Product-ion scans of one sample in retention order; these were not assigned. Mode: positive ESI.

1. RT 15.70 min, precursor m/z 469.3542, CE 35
213.212	19
218.119	21
334.888	18
353.127	43
408.781	22
424.191	38
451.126	100
452.947	90
453.948	94
454.928	28

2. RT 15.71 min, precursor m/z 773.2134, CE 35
287.066	13
449.144	18
611.023	100

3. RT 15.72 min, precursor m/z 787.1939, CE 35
449.021	3
462.847	4
625.112	100
702.583	2
733.186	3

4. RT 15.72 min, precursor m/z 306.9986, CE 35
265.908	100

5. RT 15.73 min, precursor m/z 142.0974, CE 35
97.991	100
113.934	9

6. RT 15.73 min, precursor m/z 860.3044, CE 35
420.290	30
541.130	31
611.207	19
671.644	52
771.556	38
785.330	20
798.618	100
806.034	36
831.490	30
842.027	19

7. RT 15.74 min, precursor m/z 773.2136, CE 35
287.048	12
449.040	23
611.008	100

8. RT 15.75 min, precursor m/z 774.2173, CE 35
287.117	12
288.198	9
449.044	26
450.181	17
593.250	4
611.019	66
611.991	100
751.338	7
755.365	3
756.225	4

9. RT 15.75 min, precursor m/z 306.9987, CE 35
265.870	100
283.588	7

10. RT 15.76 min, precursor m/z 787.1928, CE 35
286.982	4
449.005	6
463.256	4
625.045	100
626.079	9
718.501	3
741.116	3
758.147	4
769.314	4
772.887	6

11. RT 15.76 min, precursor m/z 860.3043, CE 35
385.130	44
611.116	56
693.870	25
714.857	44
796.907	39
799.852	23
814.035	99
816.351	100
830.136	53
832.372	71

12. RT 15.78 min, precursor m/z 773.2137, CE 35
287.159	11
449.094	24
611.026	100

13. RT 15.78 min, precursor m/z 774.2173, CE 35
287.092	11
449.030	17
593.205	3
611.014	100
612.128	14

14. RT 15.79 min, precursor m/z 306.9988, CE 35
265.851	100
282.926	2
283.699	5

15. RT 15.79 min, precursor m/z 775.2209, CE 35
287.226	15
288.181	6
449.212	12
450.120	10
451.086	12
610.918	30
612.088	60
613.036	100
693.582	7
746.047	10

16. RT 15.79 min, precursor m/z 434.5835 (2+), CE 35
145.143	11
287.088	8
333.039	6
353.458	14
379.067	10
413.831	19
449.086	10
502.198	5
503.007	34
664.911	100

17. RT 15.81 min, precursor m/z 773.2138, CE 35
287.139	14
449.034	24
611.062	100

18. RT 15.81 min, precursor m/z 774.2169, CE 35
287.080	13
288.205	7
449.013	9
450.143	19
594.095	3
611.061	34
612.055	100
756.017	2
765.818	3

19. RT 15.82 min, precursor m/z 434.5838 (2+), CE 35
145.011	12
287.073	11
332.922	8
353.389	14
379.128	13
413.930	21
449.079	11
503.036	42
664.466	27
665.070	100

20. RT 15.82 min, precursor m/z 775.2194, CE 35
287.184	8
288.136	7
448.968	6
449.994	6
451.172	23
558.384	3
611.048	19
612.249	57
613.156	100
700.577	4

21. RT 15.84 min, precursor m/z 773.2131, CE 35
287.141	11
449.130	26
611.029	100

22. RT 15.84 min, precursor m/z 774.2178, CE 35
287.070	10
288.154	6
363.191	3
449.108	17
450.092	21
491.196	3
594.486	4
611.078	51
612.087	100
708.931	5

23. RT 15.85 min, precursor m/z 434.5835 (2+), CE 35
145.038	13
287.091	9
353.338	15
379.058	11
413.730	29
449.117	15
502.188	13
503.106	38
664.315	38
665.084	100

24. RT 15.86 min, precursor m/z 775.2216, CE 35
449.184	7
450.040	7
451.185	11
558.647	7
611.109	17
612.113	28
613.099	100
630.491	4
645.384	6
757.386	6

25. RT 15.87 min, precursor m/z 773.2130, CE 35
287.113	11
449.153	23
611.053	100

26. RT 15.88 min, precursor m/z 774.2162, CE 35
286.985	12
288.139	6
316.973	5
449.179	21
450.182	16
554.509	4
607.190	7
611.026	100
612.111	85
728.087	7

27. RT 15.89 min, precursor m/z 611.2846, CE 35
195.068	14
366.261	13
397.318	47
398.311	97
399.281	17
437.207	13
448.226	44
449.256	100
450.283	18
578.214	35

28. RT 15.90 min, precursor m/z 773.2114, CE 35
287.189	8
449.096	19
611.053	100

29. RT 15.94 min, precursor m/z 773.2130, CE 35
287.145	6
449.083	27
607.050	3
611.058	100
629.389	2

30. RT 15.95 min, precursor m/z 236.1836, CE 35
151.170	9
166.148	100
221.166	4

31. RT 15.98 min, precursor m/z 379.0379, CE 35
309.982	34
310.962	100

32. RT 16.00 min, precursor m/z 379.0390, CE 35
309.978	31
310.959	100

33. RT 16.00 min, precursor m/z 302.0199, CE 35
260.809	100
278.216	4
278.856	24
284.181	3
293.047	2

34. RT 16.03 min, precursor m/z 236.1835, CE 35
151.142	9
166.112	100
221.221	4

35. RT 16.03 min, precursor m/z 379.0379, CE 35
310.051	39
310.960	100

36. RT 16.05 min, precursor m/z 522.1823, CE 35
162.946	16
281.113	8
284.042	10
324.935	100
360.216	9
485.950	13
503.964	51
504.846	24
505.933	26
507.038	14

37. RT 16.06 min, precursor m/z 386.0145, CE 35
338.056	12
339.039	15
350.028	72
353.024	82
354.925	49
367.253	14
367.873	51
370.426	31
371.041	100
372.652	5

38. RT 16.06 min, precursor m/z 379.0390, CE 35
309.965	38
311.019	100

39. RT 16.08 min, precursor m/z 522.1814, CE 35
282.075	7
283.049	4
289.034	5
324.871	100
342.290	5
360.119	16
486.082	5
503.770	42
504.607	31
505.974	8

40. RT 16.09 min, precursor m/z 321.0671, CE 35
237.009	62
265.152	23
275.048	25
279.220	40
280.049	100
292.869	28
297.982	23
303.027	47
316.960	41
317.932	23

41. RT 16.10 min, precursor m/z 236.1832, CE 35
87.121	32
151.038	8
166.109	100
221.228	3

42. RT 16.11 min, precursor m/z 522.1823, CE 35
163.078	5
283.124	5
324.961	100
342.009	8
360.070	8
495.817	7
503.485	9
504.387	35
505.442	11
506.611	5

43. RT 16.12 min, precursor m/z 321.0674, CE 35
236.948	50
254.911	19
275.217	18
279.903	100
292.985	28
298.036	26
303.249	37
306.097	20
311.932	17
316.974	32

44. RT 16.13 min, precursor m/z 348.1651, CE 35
151.103	100
168.953	97
231.879	43
265.121	13
277.041	61
295.099	76
302.058	27
303.789	23
330.156	37
330.885	97

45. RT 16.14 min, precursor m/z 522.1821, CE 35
283.081	3
324.885	100
342.237	11
343.014	4
382.082	3
475.908	4
503.572	14
504.501	40
506.829	5
510.079	4

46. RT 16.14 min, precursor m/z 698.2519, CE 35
325.064	100
388.199	15
425.364	21
486.582	100
518.061	30
607.941	13
680.171	14
681.279	59
682.827	39
688.053	20

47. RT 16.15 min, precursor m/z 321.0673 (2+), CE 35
237.053	62
237.995	19
265.088	32
279.393	28
280.097	100
297.876	25
303.067	44
306.064	21
316.953	35
338.847	26

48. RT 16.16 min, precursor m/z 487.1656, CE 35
265.088	16
325.027	100
399.068	29
444.745	16
456.095	47
456.958	46
468.847	19
471.090	30
471.954	72
472.922	42

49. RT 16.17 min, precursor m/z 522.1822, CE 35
163.039	7
181.133	4
288.846	7
324.994	100
342.867	6
475.965	3
498.870	4
503.001	5
504.155	40
504.851	6

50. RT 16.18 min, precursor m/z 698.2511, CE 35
201.238	6
270.945	8
288.864	12
324.868	100
380.338	8
486.267	20
486.883	42
624.316	7
651.538	25
679.628	10

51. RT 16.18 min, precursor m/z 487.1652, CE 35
265.161	15
325.095	65
399.059	16
455.978	28
456.829	20
468.228	15
469.226	38
471.039	18
471.891	100
472.925	33

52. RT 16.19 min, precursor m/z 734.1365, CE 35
276.035	15
311.986	4
360.044	7
378.073	100
453.026	4
512.249	5
522.047	8
539.919	47
571.898	22
675.015	3

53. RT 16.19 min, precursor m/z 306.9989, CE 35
265.831	100

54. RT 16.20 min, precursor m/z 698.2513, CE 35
324.975	100
339.285	5
356.858	5
450.704	5
468.843	7
486.692	43
577.856	4
637.145	3
646.193	3
662.175	5

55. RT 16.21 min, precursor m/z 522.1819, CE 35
163.053	8
181.119	11
271.118	4
324.904	100
342.113	7
360.251	5
503.709	18
504.443	26
506.008	6
513.237	4

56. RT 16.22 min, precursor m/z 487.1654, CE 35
261.233	12
265.037	9
324.973	100
398.986	23
455.988	22
457.007	16
469.202	25
470.908	26
471.946	63
472.991	20

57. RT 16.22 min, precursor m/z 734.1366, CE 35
276.097	17
312.034	4
342.011	4
360.102	6
378.116	100
512.055	3
512.982	4
522.103	10
539.814	50
571.942	11

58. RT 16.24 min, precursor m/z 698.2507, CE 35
270.965	9
288.203	5
289.041	5
325.177	100
394.884	5
486.889	51
558.975	7
601.161	5
654.150	7
679.986	13

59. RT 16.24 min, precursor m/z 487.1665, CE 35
245.206	19
325.074	61
399.158	35
425.997	16
455.854	40
457.005	50
469.213	22
470.308	16
472.014	100
472.974	29

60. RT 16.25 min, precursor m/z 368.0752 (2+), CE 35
145.158	11
177.095	100
195.073	19
270.597	18
497.986	40
499.074	7
540.291	22
541.160	42
558.001	27
558.990	23

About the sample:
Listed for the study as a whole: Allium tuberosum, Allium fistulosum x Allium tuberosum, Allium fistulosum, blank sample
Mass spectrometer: LTQ-FT (Thermo Fisher Scientific)
Sample: cultivar: Nissatonegi; organism: Allium fistulosum; tissue: leaf
Data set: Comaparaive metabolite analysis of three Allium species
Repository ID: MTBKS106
